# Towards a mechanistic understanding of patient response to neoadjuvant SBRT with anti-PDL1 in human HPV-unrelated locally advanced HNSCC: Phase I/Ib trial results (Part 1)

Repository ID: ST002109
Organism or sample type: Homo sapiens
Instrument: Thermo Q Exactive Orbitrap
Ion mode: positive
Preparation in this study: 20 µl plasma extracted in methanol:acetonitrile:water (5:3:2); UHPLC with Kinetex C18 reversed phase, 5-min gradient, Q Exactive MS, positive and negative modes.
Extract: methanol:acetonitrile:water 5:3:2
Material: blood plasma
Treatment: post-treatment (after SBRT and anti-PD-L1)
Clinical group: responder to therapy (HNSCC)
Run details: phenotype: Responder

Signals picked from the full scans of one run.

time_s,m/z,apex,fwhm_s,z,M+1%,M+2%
228,169.977,2.1e5,2,-,-,-
228,188.978,2.0e5,2,-,-,-
228,420.763,2.0e5,4,2,51,-
228,221.994,1.9e5,6,-,-,-
228,185.007,1.9e5,3,-,-,-
228,478.292,1.8e5,3,-,-,-
228,143.959,1.7e5,1,-,-,-
228,184.018,1.7e5,1,-,-,-
228,165.991,1.5e5,3,-,-,-
228,410.761,1.4e5,3,-,-,-
228,124.544,1.4e5,4,-,-,-
228,102.533,1.4e5,1,-,-,-
228,82.538,1.4e5,2,-,-,-
228,92.504,1.3e5,3,-,-,-
228,749.587,1.3e5,4,-,-,-
228,478.329,1.3e5,4,-,-,-
228,98.014,1.3e5,1,-,-,-
228,100.957,1.3e5,2,-,-,-
228,193.504,1.2e5,3,-,-,-
228,227.010,1.1e5,5,-,-,-
228,212.986,1.1e5,8,-,-,-
228,99.014,1.0e5,4,-,-,-
228,412.777,1.0e5,4,-,-,-
228,97.515,1.0e5,2,-,-,-
228,125.038,9.5e4,1,-,-,-
228,197.020,9.0e4,1,-,-,-
228,152.047,2.1e5,3,-,-,-
228,400.764,1.6e5,5,-,-,-
228,195.020,1.5e5,5,-,-,-
228,82.066,1.3e5,16,-,-,-
228,160.984,1.2e5,11,-,-,-
228,129.536,1.1e5,2,-,-,-
228,812.615,1.1e5,5,-,-,-
229,138.055,2.6e5,1,-,-,-
229,675.543,1.8e5,5,-,-,-
229,120.026,1.5e5,3,-,-,-
229,468.308,3.0e5,4,1,29,-
229,352.291,9.0e4,4,-,-,-
229,415.262,7.8e4,2,-,-,-
229,701.559,2.7e5,4,1,40,-
229,733.557,2.1e5,4,-,-,-
229,803.250,1.9e5,2,-,-,-
229,721.556,1.7e5,5,-,-,-
229,785.650,1.6e5,3,-,-,-
229,773.587,1.5e5,4,-,-,-
229,191.014,1.4e5,4,-,-,-
229,731.605,9.8e4,4,-,-,-
229,150.988,9.2e4,4,-,-,-
230,735.572,2.8e5,5,-,-,-
230,165.983,2.8e5,10,-,-,-
230,788.608,2.5e5,4,-,-,-
230,199.015,2.3e5,10,-,-,-
230,124.957,2.1e5,8,-,-,-
230,80.050,2.0e5,16,-,-,-
230,544.340,1.9e5,4,-,-,-
230,116.015,1.9e5,3,-,-,-
230,83.040,1.5e5,9,-,-,-
230,216.981,1.4e5,10,-,-,-
230,811.666,1.2e5,3,-,-,-
230,133.993,1.2e5,6,-,-,-
230,676.546,1.1e5,5,-,-,-
230,813.682,1.1e5,5,-,-,-
230,87.510,8.5e4,4,-,-,-
230,157.988,3.1e5,13,-,-,-
230,126.972,3.0e5,20,-,-,-
230,115.964,2.9e5,12,-,-,-
230,116.524,2.5e5,6,-,-,-
230,115.016,2.0e5,5,-,-,-
230,150.996,2.0e5,10,-,-,-
230,190.979,1.8e5,10,-,-,-
230,125.530,1.8e5,5,-,-,-
230,98.014,1.5e5,2,-,-,-
230,100.012,1.5e5,6,-,-,-
230,787.667,1.4e5,3,-,-,-
230,380.256,1.4e5,5,-,-,-
230,196.993,1.4e5,19,-,-,-
230,119.014,1.3e5,5,-,-,-
230,192.022,1.3e5,7,-,-,-
230,520.340,1.2e5,3,-,-,-
230,108.523,1.2e5,4,-,-,-
230,809.587,1.0e5,2,-,-,-
230,401.265,9.4e4,2,-,-,-
230,131.021,7.8e4,4,-,-,-
230,202.509,7.8e4,2,-,-,-
231,200.012,2.0e5,6,-,-,-
231,102.067,1.6e5,22,-,-,-
231,137.037,1.5e5,4,-,-,-
231,239.118,6.8e4,4,-,-,-
231,130.035,4.8e4,3,-,-,-
231,126.066,3.8e4,3,-,-,-
231,168.999,2.0e5,7,-,-,-
231,154.967,1.7e5,23,-,-,-
231,85.085,1.6e5,11,-,-,-
231,176.953,1.4e5,15,-,-,-
231,219.976,1.1e5,6,-,-,-
231,171.076,9.6e4,15,-,-,-
231,157.994,9.5e4,7,-,-,-
231,101.017,8.4e4,3,-,-,-
231,178.949,7.7e4,8,-,-,-
231,198.010,7.1e4,7,-,-,-
231,169.002,6.8e4,9,-,-,-
231,108.962,6.8e4,3,-,-,-
231,102.075,5.5e4,8,-,-,-
231,125.038,5.2e4,8,-,-,-
231,111.092,5.1e4,4,-,-,-
231,125.972,5.0e4,5,-,-,-
231,132.989,3.9e4,1,-,-,-
231,171.006,3.9e4,3,-,-,-
232,156.984,5.9e4,21,-,-,-
232,110.072,5.7e4,17,-,-,-
232,82.023,4.9e4,3,-,-,-
232,102.510,4.9e4,2,-,-,-
232,118.050,4.8e4,11,-,-,-
232,227.015,4.5e4,2,-,-,-
232,112.087,4.2e4,6,-,-,-
232,145.985,4.1e4,5,-,-,-
232,659.834,8.7e4,4,-,-,-
232,98.985,7.6e4,22,-,-,-
232,88.113,4.6e4,4,-,-,-
232,103.956,3.8e4,2,-,-,-
233,83.082,7.2e4,3,-,-,-
233,297.242,6.8e4,2,-,-,-
233,569.342,6.1e4,4,-,-,-
233,512.334,1.3e5,4,-,-,-
234,568.339,1.5e5,6,-,-,-
234,118.065,6.2e4,21,-,-,-
234,116.962,4.7e4,2,-,-,-
234,100.957,3.0e4,2,-,-,-
235,192.976,9.2e4,13,-,-,-
235,342.015,8.0e4,6,-,-,-
235,657.226,8.0e4,5,-,-,-
235,140.070,7.3e4,4,-,-,-
235,85.067,7.0e4,2,-,-,-
235,367.991,6.2e4,9,-,-,-
235,151.005,6.0e4,2,-,-,-
235,129.066,5.6e4,7,-,-,-
235,302.019,5.2e4,8,-,-,-
235,521.136,3.6e4,3,-,-,-
235,121.040,6.7e4,5,-,-,-
235,140.021,4.9e4,4,-,-,-
235,152.036,4.5e4,5,-,-,-
235,153.127,4.3e4,5,-,-,-
235,196.154,3.5e4,2,-,-,-
235,109.102,4.9e4,4,-,-,-
236,128.062,5.1e4,8,-,-,-
236,247.096,4.3e4,4,-,-,-
236,175.492,7.8e4,11,-,-,-
236,140.070,6.6e4,3,-,-,-
236,158.117,6.0e4,9,-,-,-
236,112.051,5.9e4,13,-,-,-
236,297.242,5.0e4,3,-,-,-
236,122.060,4.6e4,5,-,-,-
236,94.066,4.1e4,2,-,-,-
236,127.075,3.7e4,5,-,-,-
237,69.046,3.1e5,11,-,-,-
237,214.987,1.9e5,9,-,-,-
237,99.014,1.9e5,3,-,-,-
237,173.960,1.9e5,9,-,-,-
237,192.062,1.3e5,4,-,-,-
237,217.104,1.1e5,9,-,-,-
237,381.986,1.0e5,6,-,-,-
237,105.091,1.0e5,23,-,-,-
237,168.016,9.7e4,28,-,-,-
237,83.487,9.4e4,5,-,-,-
237,82.639,9.4e4,10,-,-,-
237,156.077,7.1e4,6,-,-,-
237,344.014,6.7e4,9,-,-,-
237,85.067,6.6e4,3,-,-,-
237,194.117,6.6e4,17,-,-,-
237,184.933,6.4e4,14,-,-,-
237,658.223,5.6e4,9,-,-,-
237,239.118,5.2e4,3,-,-,-
237,100.113,4.9e4,4,-,-,-
237,182.081,4.5e4,9,-,-,-
237,130.159,4.5e4,4,-,-,-
237,171.006,4.4e4,2,-,-,-
237,510.186,4.2e4,2,-,-,-
237,99.012,7.9e4,6,-,-,-
237,117.066,6.0e4,9,-,-,-
237,129.536,8.0e4,9,-,-,-
237,684.202,5.2e4,7,-,-,-
237,193.504,4.8e4,2,-,-,-
237,162.076,4.0e4,3,-,-,-
237,521.137,3.3e4,1,-,-,-
238,112.520,1.6e5,6,-,-,-
238,486.960,6.1e4,6,-,-,-
238,559.131,6.1e4,13,-,-,-
238,612.184,5.2e4,22,-,-,-
238,179.014,6.4e4,6,-,-,-
238,122.964,4.5e4,3,-,-,-
239,97.515,2.9e5,10,-,-,-
239,99.014,2.8e5,7,-,-,-
239,90.008,1.5e5,7,-,-,-
239,88.113,5.1e4,2,-,-,-
239,130.077,4.3e4,4,-,-,-
239,117.028,1.5e5,10,-,-,-
239,85.067,4.9e4,2,-,-,-
239,132.035,2.0e5,6,-,-,-
239,190.071,2.0e5,26,-,-,-
239,326.920,1.6e5,5,-,-,-
